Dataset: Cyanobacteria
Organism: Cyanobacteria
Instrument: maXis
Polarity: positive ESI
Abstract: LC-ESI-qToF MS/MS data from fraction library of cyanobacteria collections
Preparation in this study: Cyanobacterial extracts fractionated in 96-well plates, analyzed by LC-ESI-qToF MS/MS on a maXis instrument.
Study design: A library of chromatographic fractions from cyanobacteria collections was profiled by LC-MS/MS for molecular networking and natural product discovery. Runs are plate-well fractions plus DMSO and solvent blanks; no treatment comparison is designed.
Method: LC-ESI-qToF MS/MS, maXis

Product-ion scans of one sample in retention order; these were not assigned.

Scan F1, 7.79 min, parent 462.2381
462.238  100; 460.303  11; 299.164  8; 245.127  8; 328.844  8; 379.215  8; 334.204  8; 173.132  7; 440.337  7; 363.703  7; 404.658  7; 430.209  7; 203.181  6; 433.377  6; 272.064  6; 394.988  6; 184.098  6; 219.101  6; 357.776  6; 361.172  6; 207.143  6; 367.654  6; 437.102  6; 115.094  6; 413.337  6; 441.137  6; 171.959  6; 389.697  6; 177.094  6; 243.136  6; 323.202  6; 410.340  6; 415.756  6; 419.266  6; 324.200  5; 237.914  5

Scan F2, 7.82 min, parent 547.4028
311.189  100; 329.201  87; 293.180  69; 545.370  36; 294.180  31; 547.397  29; 312.197  22; 330.204  17; 313.196  11; 293.222  9; 118.044  8; 223.094  8; 511.315  8; 322.380  8; 331.222  8; 478.192  8; 207.103  8; 237.221  8; 545.261  8; 97.971  7; 405.267  7; 418.247  7; 236.137  7; 311.018  7; 321.241  7; 263.094  7; 333.201  7; 397.194  7; 462.408  7; 173.872  7; 193.079  7; 243.093  7; 295.724  7; 332.260  7; 203.016  7; 235.101  7

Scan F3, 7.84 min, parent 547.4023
311.190  100; 293.179  62; 329.201  26; 547.404  20; 312.193  18; 545.400  15; 545.368  13; 294.185  12; 330.204  11; 315.196  8; 299.199  7; 313.179  6; 516.241  6; 392.243  6; 521.241  6; 430.235  6; 177.062  5; 459.775  5; 243.124  5; 293.110  5; 462.245  5; 181.132  5; 246.125  5; 296.186  5; 403.678  5; 512.233  5; 294.094  4; 335.184  4; 311.088  4; 334.233  4; 168.154  4; 217.807  4; 291.261  4; 252.245  4; 263.152  4; 479.320  4

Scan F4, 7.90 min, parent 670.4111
416.223  100; 670.411  87; 417.221  23; 174.087  21; 322.214  18; 667.309  12; 366.241  11; 415.208  10; 354.237  10; 308.239  9; 205.120  9; 241.143  9; 175.094  8; 313.205  8; 228.113  8; 123.124  8; 173.062  7; 385.231  7; 538.680  7; 592.299  7; 364.125  7; 459.174  7; 337.125  7; 203.169  7; 303.160  7; 405.247  7; 587.561  7; 187.124  7; 336.225  7; 504.234  7; 338.210  7; 297.102  6; 434.177  6; 532.264  6; 624.804  6; 668.324  6

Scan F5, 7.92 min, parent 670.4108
670.409  100; 416.223  81; 417.228  22; 174.089  21; 307.223  9; 366.240  9; 354.246  9; 322.214  8; 418.227  7; 203.113  5; 83.904  4; 307.092  4; 323.218  4; 191.184  4; 667.316  4; 135.121  4; 255.127  4; 611.784  4; 301.143  4; 316.121  4; 472.205  4; 133.106  3; 280.181  3; 143.006  3; 207.132  3; 211.006  3; 278.198  3; 186.048  3; 649.506  3; 209.082  3; 329.072  3; 399.733  3; 360.677  3; 432.210  3; 616.321  3; 283.099  3

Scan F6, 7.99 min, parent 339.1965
339.196  100; 280.194  12; 279.189  11; 141.021  8; 331.220  8; 337.201  7; 311.219  7; 123.121  7; 301.142  7; 313.201  6; 318.674  6; 337.280  6; 290.080  6; 135.118  6; 246.168  5; 207.172  5; 247.100  5; 275.207  5; 215.098  5; 329.198  5; 153.123  5; 273.184  5; 277.205  5; 293.176  4

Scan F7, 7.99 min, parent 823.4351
823.431  100; 448.213  36; 430.200  32; 449.210  19; 318.112  19; 200.101  18; 234.088  14; 177.088  13; 398.230  13; 431.202  13; 272.126  12; 416.220  12; 450.216  12; 219.095  11; 405.251  11; 432.206  10; 417.219  10; 370.211  9; 413.200  9; 314.159  9; 322.215  9; 412.197  9; 447.473  9; 418.251  8; 173.887  8; 261.143  8; 174.089  8; 319.890  8; 380.223  8; 136.066  7; 273.134  7; 365.268  7; 207.877  7; 678.335  7; 188.106  7; 274.096  7

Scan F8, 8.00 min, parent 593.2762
593.276  100; 307.222  65; 578.250  29; 579.249  19; 565.270  18; 590.434  17; 575.265  17; 289.182  14; 549.243  13; 308.228  13; 286.703  11; 479.930  11; 251.171  10; 526.256  10; 233.155  9; 564.252  9; 547.743  9; 566.259  9; 505.228  9; 564.182  9; 414.000  8; 435.700  8; 456.852  8; 523.233  8; 477.229  8; 550.235  8; 461.193  8; 341.185  8; 376.244  8; 575.036  8; 371.115  8; 152.085  7; 254.237  7; 499.257  7; 433.265  7; 549.011  7

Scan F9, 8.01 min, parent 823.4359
823.435  100; 448.212  35; 430.201  35; 449.216  12; 431.201  10; 416.221  6; 318.115  5; 432.205  5; 412.191  4; 174.092  4; 272.125  4; 417.221  3; 398.222  3; 821.418  3; 234.091  3; 480.186  2; 450.215  2; 433.206  2; 200.106  2; 366.240  2; 202.115  2; 336.235  2; 370.197  2; 440.265  2; 348.173  2; 300.173  2; 399.233  2; 204.046  2; 244.133  2; 336.135  2; 400.238  1; 386.223  1; 692.838  1; 242.073  1; 135.078  1; 267.314  1

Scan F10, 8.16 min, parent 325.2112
325.212  100; 294.276  20; 277.215  14; 134.061  11; 280.706  10; 295.296  10; 295.270  10; 135.116  9; 184.101  9; 188.915  8; 231.223  8; 263.210  8; 265.142  8; 133.101  8; 304.176  8; 264.245  7; 315.191  7; 211.106  7; 178.112  7; 279.241  7; 318.198  7; 319.182  7; 323.159  7; 299.191  7; 323.320  7; 187.105  7; 193.132  7; 278.207  7; 313.173  7; 109.101  6; 286.319  6; 111.077  6; 208.101  6; 285.179  6; 306.318  6; 315.700  6

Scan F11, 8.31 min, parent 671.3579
671.358  100; 669.289  7; 668.305  3; 514.285  3; 348.286  3; 357.208  3; 487.516  3; 631.361  3; 358.872  2; 668.791  2; 229.148  2; 277.106  2; 322.945  2; 414.281  2; 435.111  2; 647.832  2; 226.951  2; 261.109  2; 462.271  2; 578.703  2; 206.045  2; 533.380  2; 666.681  2; 105.066  2; 620.032  2; 651.276  2; 145.096  2; 239.239  2; 493.166  2; 177.115  2; 290.175  2; 293.169  2; 359.181  2; 541.297  2; 212.027  2; 313.173  2

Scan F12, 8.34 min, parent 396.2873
396.290  100; 366.190  11; 207.115  9; 338.680  9; 305.191  9; 169.965  9; 207.072  8; 294.210  8; 339.219  8; 356.137  8; 243.137  8; 321.280  8; 394.233  8; 207.206  8; 327.158  8; 291.166  8; 309.202  8; 172.071  7; 299.195  7; 394.371  7; 142.155  7; 189.095  7; 219.102  7; 243.239  7; 244.121  7; 394.280  7; 262.920  6; 166.997  6; 352.215  6; 313.208  6; 394.445  4

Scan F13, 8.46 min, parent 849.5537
849.559  100; 533.197  22; 220.938  12; 156.984  11; 344.078  11; 296.132  11; 420.269  10; 379.115  10; 532.255  9; 173.025  9; 213.162  9; 532.301  9; 532.916  9; 530.548  9; 803.387  9; 311.232  8; 558.750  8; 597.478  8; 692.425  8; 235.064  8; 511.045  8; 102.089  8; 111.079  8; 120.088  8; 181.113  8; 313.212  8; 565.474  8; 275.119  8; 288.915  8; 309.125  8; 346.175  8; 376.206  8; 402.252  8; 407.125  8; 449.269  8; 478.893  8

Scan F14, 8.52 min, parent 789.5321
789.533  100; 572.772  12; 427.324  12; 188.084  11; 364.227  11; 589.443  10; 361.153  10; 278.290  10; 762.469  10; 424.170  9; 787.959  9; 121.100  9; 451.237  9; 787.440  9; 340.389  9; 326.233  8; 726.354  8; 745.815  8; 787.094  8; 787.548  8; 242.929  8; 362.308  8; 383.284  8; 432.212  8; 473.204  8; 655.311  8; 171.041  8; 226.948  8; 264.229  8; 275.115  8; 367.192  8; 664.211  8; 668.326  8; 720.974  8; 374.301  7; 420.215  7

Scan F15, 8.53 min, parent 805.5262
805.527  100; 393.198  5; 788.815  5; 363.263  5; 295.098  5; 432.288  5; 659.271  4; 802.012  4; 565.275  4; 158.966  4; 437.293  4; 706.987  4; 434.675  4; 159.078  4; 202.135  4; 344.270  4; 641.748  4; 802.908  4; 401.123  4; 550.290  4; 729.286  4; 762.079  4; 419.221  4; 448.236  4; 765.247  4; 803.509  4; 247.160  4; 425.130  4; 645.176  4; 401.231  4; 605.327  4; 684.977  4; 288.918  3; 135.049  3; 438.213  3; 590.251  3

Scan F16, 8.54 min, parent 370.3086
370.308  100; 299.198  9; 145.101  9; 174.029  8; 342.979  8; 261.721  8; 295.177  8; 258.265  7; 209.194  7; 346.190  7; 164.016  7; 211.107  7; 356.967  7; 342.891  7; 216.933  7; 234.985  7; 354.366  6; 368.808  6; 220.063  6; 294.169  6; 368.429  6; 304.191  5

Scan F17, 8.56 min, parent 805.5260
805.526  100; 226.950  12; 397.936  6; 771.885  5; 133.106  5; 402.184  5; 710.754  5; 354.231  5; 407.112  5; 351.114  5; 803.406  5; 759.751  4; 200.960  4; 286.147  4; 309.205  4; 391.105  4; 345.164  4; 441.226  4; 801.430  4; 543.907  4; 248.086  4; 470.307  4; 795.840  4; 301.177  4; 732.660  4; 734.994  4; 185.088  4; 215.107  4; 436.074  4; 497.374  4; 731.249  4; 317.148  4; 742.319  4; 227.185  4; 490.250  4; 512.179  4

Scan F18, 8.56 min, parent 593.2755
593.272  100; 533.253  31; 534.256  9; 548.240  8; 535.265  8; 461.224  8; 492.262  8; 506.217  7; 460.232  7; 213.138  5; 228.119  5; 505.219  5; 432.200  5; 548.203  5; 563.270  5; 117.067  5; 537.373  5; 178.960  5; 359.898  4; 389.304  4; 590.899  4; 223.159  4; 236.097  4; 263.128  4; 288.922  4; 575.246  4; 225.081  4; 440.173  4; 532.199  4; 279.114  4; 520.221  4; 547.217  4; 565.273  4; 575.304  4; 316.315  4; 431.179  4

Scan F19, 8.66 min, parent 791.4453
416.222  100; 791.446  59; 417.228  33; 398.215  21; 789.522  16; 399.214  14; 448.194  14; 494.560  9; 418.226  8; 322.213  8; 416.295  7; 147.117  7; 380.202  7; 338.951  7; 367.258  6; 578.306  6; 226.952  6; 598.389  6; 788.461  6; 206.045  5; 381.208  5; 638.692  5; 447.199  5; 728.857  5; 352.234  5; 400.209  5; 439.244  5; 174.098  5; 317.148  5; 223.148  5; 284.873  5; 299.143  5; 353.232  5; 736.993  5; 286.131  5; 368.201  5

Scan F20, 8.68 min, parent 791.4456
791.446  100; 416.222  59; 398.213  15; 417.227  14; 366.236  6; 380.199  4; 399.216  4; 418.219  4; 448.199  2; 400.214  2; 322.213  2

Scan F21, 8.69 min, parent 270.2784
270.280  100; 226.232  8; 175.983  8; 101.858  8; 263.162  7; 140.176  7; 185.126  7; 234.948  7; 125.097  7; 122.947  6; 213.133  6; 134.973  6; 140.952  6; 251.203  6; 238.236  5

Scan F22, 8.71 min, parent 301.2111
301.211  100; 258.248  60; 257.245  22; 239.245  12; 276.263  11; 126.135  9; 241.247  9; 228.221  9; 132.111  8; 222.084  7; 259.259  7; 263.133  7; 270.290  7; 261.995  7; 277.143  7; 108.089  6; 152.171  6; 258.297  6; 167.143  6; 189.167  6; 222.227  6; 299.310  6; 153.128  6; 218.937  6; 295.204  6; 180.006  5; 263.863  5; 150.133  5; 240.238  5; 275.259  5

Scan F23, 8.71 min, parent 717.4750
717.474  100; 301.181  5; 301.210  5; 340.088  3; 715.427  3; 450.840  3; 458.198  3; 714.514  3; 316.200  3; 637.203  3; 570.768  3; 271.109  3; 277.199  3; 66.057  3; 196.105  2; 399.296  2; 485.260  2; 505.284  2; 700.382  2; 197.113  2; 648.411  2; 151.042  2; 174.090  2; 353.292  2; 398.212  2; 109.095  2; 202.126  2; 220.932  2; 398.242  2; 416.222  2; 646.552  2; 269.192  2; 593.428  2; 703.393  2; 161.096  2; 170.989  2

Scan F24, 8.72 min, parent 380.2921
380.290  100; 331.214  25; 295.193  22; 313.203  17; 314.204  9; 332.219  7; 296.197  7; 372.129  6; 163.148  4; 215.096  4; 263.088  4; 157.029  4; 297.222  4; 341.197  4; 241.164  4; 262.859  3; 291.278  3; 365.249  3; 377.330  3; 318.188  3; 361.252  3; 287.240  3; 296.077  3; 332.166  3; 355.198  3; 301.206  3; 378.325  3

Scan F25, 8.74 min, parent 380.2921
380.292  100; 331.216  22; 313.206  17; 295.196  14; 301.212  13; 314.206  12; 302.211  8; 187.073  7; 320.297  7; 330.113  7; 218.166  7; 119.046  6; 258.847  6; 295.242  6; 363.263  6; 125.061  6; 159.104  6; 360.260  6; 173.125  6; 264.141  6; 296.197  6; 332.212  5; 270.091  5; 378.337  5; 311.193  5; 109.972  5; 214.032  5; 301.150  5; 313.153  5; 315.234  5; 322.159  5; 378.259  5; 135.054  5; 150.937  5; 166.113  5; 262.137  5

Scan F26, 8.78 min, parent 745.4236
745.426  100; 709.381  26; 369.176  18; 577.304  12; 703.853  12; 287.175  11; 356.231  11; 729.416  10; 323.192  10; 470.230  10; 335.169  9; 370.204  9; 464.188  9; 609.118  9; 226.956  9; 288.164  9; 376.202  9; 290.128  9; 415.275  9; 399.224  9; 317.096  8; 360.261  8; 460.877  8; 483.053  8; 141.073  8; 258.149  8; 317.329  8; 578.317  8; 109.066  8; 279.201  8; 306.193  8; 316.177  8; 692.341  8; 730.620  8; 158.961  8; 296.084  8

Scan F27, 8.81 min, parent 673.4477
673.448  100; 470.749  2; 519.304  2; 296.711  2; 655.006  2; 670.284  2; 223.139  2; 319.218  2; 671.913  2; 219.131  2; 560.294  2; 553.301  2; 215.105  2; 254.180  2; 658.449  2; 351.181  2; 609.148  2; 610.726  2; 185.012  2; 655.403  2; 235.147  2; 515.338  2; 516.322  2; 647.296  2; 654.374  2; 671.433  2; 267.184  2; 311.288  2; 363.176  2; 625.855  2; 627.399  2; 625.198  2; 641.809  2; 632.755  2; 334.052  2; 365.273  2

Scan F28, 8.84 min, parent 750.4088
709.383  100; 711.384  34; 710.379  23; 712.384  15; 747.412  14; 448.216  13; 423.290  13; 393.301  12; 496.669  12; 190.019  11; 418.256  11; 656.892  11; 668.863  11; 354.201  11; 622.846  11; 334.179  11; 322.252  10; 391.273  10; 439.219  10; 465.727  10; 564.344  10; 732.753  10; 373.276  10; 444.230  10; 306.186  9; 110.003  9; 417.304  9; 679.399  9; 592.285  9; 400.231  9; 323.145  8; 483.290  8; 193.079  8; 202.121  8; 434.153  8; 688.362  8

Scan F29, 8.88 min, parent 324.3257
324.323  100; 139.111  17; 266.262  12; 207.212  10; 212.079  10; 162.108  10; 283.263  10; 294.280  9; 114.091  9; 153.954  8; 290.904  8; 237.224  8; 299.167  8; 305.239  8; 163.110  8; 181.161  8; 227.044  8; 234.900  8; 115.073  7; 321.159  7; 112.871  7; 151.142  7; 247.239  7; 265.248  7; 227.191  7; 322.244  7; 158.966  6; 284.284  6; 286.309  6; 97.061  6; 322.130  6; 321.205  5

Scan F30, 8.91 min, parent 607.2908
607.289  100; 533.254  39; 535.267  31; 185.154  16; 461.227  9; 536.280  9; 340.225  8; 489.265  7; 579.256  7; 578.251  7; 339.221  6; 569.372  6; 353.138  6; 447.224  6; 589.386  6; 605.421  6; 505.258  6; 534.253  6; 357.219  5; 432.185  5; 277.133  5; 321.209  5; 519.248  5; 602.422  5; 472.192  5; 490.188  5; 177.104  5; 340.140  5; 460.715  5; 603.849  5; 301.216  4; 474.235  4; 506.229  4; 284.148  4; 389.207  4; 420.277  4

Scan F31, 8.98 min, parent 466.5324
466.534  100; 336.170  4; 463.302  3; 331.220  3; 464.268  3; 229.896  3; 219.093  3; 217.176  3; 398.115  3; 282.149  3; 290.090  3; 269.245  3; 415.107  3; 335.290  3; 262.923  3; 295.180  3; 351.288  3; 375.735  3; 307.856  2; 354.209  2; 450.828  2; 276.084  2; 131.070  2; 215.268  2; 237.116  2; 242.289  2; 364.973  2; 392.240  2; 401.127  2; 175.086  2; 189.167  2; 447.297  2; 464.208  2; 463.346  2; 211.034  2; 316.840  2

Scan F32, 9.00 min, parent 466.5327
466.535  100; 443.173  5; 326.657  4; 174.957  4; 369.251  3; 128.960  3; 346.727  3; 419.315  3; 244.968  3; 258.181  3; 219.096  3; 263.030  3; 428.766  3; 242.294  3; 426.247  3; 439.177  3; 430.292  3; 193.082  3; 455.284  3; 427.291  3; 463.291  3; 250.916  3; 464.522  3; 163.097  3; 351.692  3; 414.280  3; 353.254  3; 421.281  3; 215.256  2; 406.294  2; 420.232  2; 133.099  2; 207.172  2; 305.820  2; 401.159  2; 431.056  2

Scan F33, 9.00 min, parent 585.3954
585.398  100; 583.402  8; 209.133  6; 299.205  6; 499.031  5; 333.212  5; 395.075  5; 396.045  5; 267.136  5; 293.204  5; 359.208  5; 196.186  5; 293.180  5; 225.159  5; 244.146  5; 501.012  5; 127.108  4; 273.191  4; 427.238  4; 265.178  4; 159.119  4; 191.079  4; 275.139  4; 331.155  4; 583.886  4; 582.386  4; 327.150  4; 378.154  4; 395.047  4; 462.194  4; 427.271  4; 378.896  3

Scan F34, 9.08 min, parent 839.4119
839.412  100; 398.228  17; 366.237  12; 430.204  7; 318.114  7; 399.229  6; 464.186  6; 219.100  5; 368.204  4; 412.188  4; 234.098  4; 446.182  3; 287.158  3; 202.122  3; 290.120  3; 291.118  3; 381.222  3; 400.217  3; 413.196  2; 432.199  2; 273.139  2; 414.185  2; 385.216  2; 416.185  2; 148.079  2; 203.102  2; 837.550  2; 149.057  2; 244.135  2; 498.147  2; 566.894  2; 380.213  2; 394.177  2; 465.187  2; 226.948  2; 431.200  2

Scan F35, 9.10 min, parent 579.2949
579.298  100; 463.213  18; 404.190  10; 226.953  10; 310.839  9; 322.255  8; 121.107  8; 192.052  8; 291.186  7; 165.094  7; 215.064  7; 557.640  7; 576.888  7; 541.362  7; 461.237  7; 143.075  6; 184.001  6; 379.925  6; 425.163  6; 93.069  6; 331.216  6; 348.292  6; 409.010  6; 416.206  6; 534.264  6; 107.049  6; 262.904  6; 297.283  6; 461.283  6; 509.293  6; 379.122  6; 477.226  6; 501.257  6; 179.102  6; 223.150  6; 303.231  6

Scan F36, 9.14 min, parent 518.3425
518.345  100; 515.368  87; 221.062  60; 475.245  60; 270.315  51; 310.884  49; 489.487  47; 388.144  46; 516.333  46; 208.061  44; 227.206  44; 351.244  41; 432.184  41; 236.204  40; 498.489  40; 501.029  40; 301.053  39; 381.303  39; 508.362  39; 233.200  38; 310.347  38; 254.132  37; 413.939  37; 450.235  37; 476.274  37; 273.089  36; 500.348  36; 447.221  35; 253.058  34; 488.884  34; 498.324  34; 446.216  32; 433.239  25

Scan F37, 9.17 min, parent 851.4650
851.467  100; 442.257  29; 464.185  23; 443.254  11; 226.952  11; 493.348  10; 432.188  10; 316.188  9; 695.303  8; 139.115  7; 112.929  7; 302.215  7; 242.144  7; 740.818  7; 772.295  7; 360.273  7; 424.243  7; 443.353  7; 365.905  7; 505.741  7; 319.232  7; 362.179  7; 800.891  7; 410.283  6; 783.725  6; 839.494  6; 578.895  6; 335.242  6; 658.127  6; 561.369  6; 808.003  6; 294.941  6; 410.892  6; 244.134  6; 119.009  6; 259.165  6

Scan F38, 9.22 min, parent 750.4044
709.378  100; 710.382  47; 711.377  47; 712.382  23; 750.403  9; 693.352  9; 713.379  8; 710.156  7; 615.220  6; 521.287  5; 362.926  5; 694.352  5; 498.276  4; 747.465  4; 704.465  4; 496.447  4; 550.841  4; 313.120  4; 258.281  4; 236.100  4; 344.182  4; 449.248  4; 178.096  4; 323.249  4; 406.202  4; 505.217  4; 583.328  4; 695.344  4; 707.014  4; 420.167  4; 456.308  4; 555.776  4; 380.818  3; 387.281  3; 677.424  3; 717.446  3

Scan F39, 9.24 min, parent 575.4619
575.463  100; 573.408  16; 473.239  10; 519.108  10; 244.890  10; 404.234  10; 219.140  9; 265.093  9; 226.951  9; 279.204  9; 295.074  9; 322.105  9; 513.113  9; 159.084  8; 263.178  8; 437.160  8; 280.206  8; 568.451  8; 317.230  8; 420.244  8; 502.300  8; 533.247  7; 541.872  7; 288.925  7; 302.225  7; 529.027  7; 263.124  7; 443.961  7; 572.452  7; 573.549  7; 281.901  7; 506.866  7; 573.361  6; 573.316  5

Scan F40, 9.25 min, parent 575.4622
575.463  100; 573.416  12; 226.956  10; 505.728  6; 548.177  6; 540.367  6; 135.084  6; 492.181  5; 303.240  5; 532.420  5; 191.096  5; 222.934  5; 393.226  5; 478.227  5; 218.072  5; 277.173  5; 301.216  5; 495.259  5; 283.159  5; 399.228  5; 279.207  5; 395.835  5; 465.817  5; 456.227  5; 523.753  5; 543.945  5; 369.167  5; 391.184  5; 442.861  5; 540.835  5; 452.299  4; 573.258  4; 292.206  4; 487.776  4; 527.531  4; 573.497  4
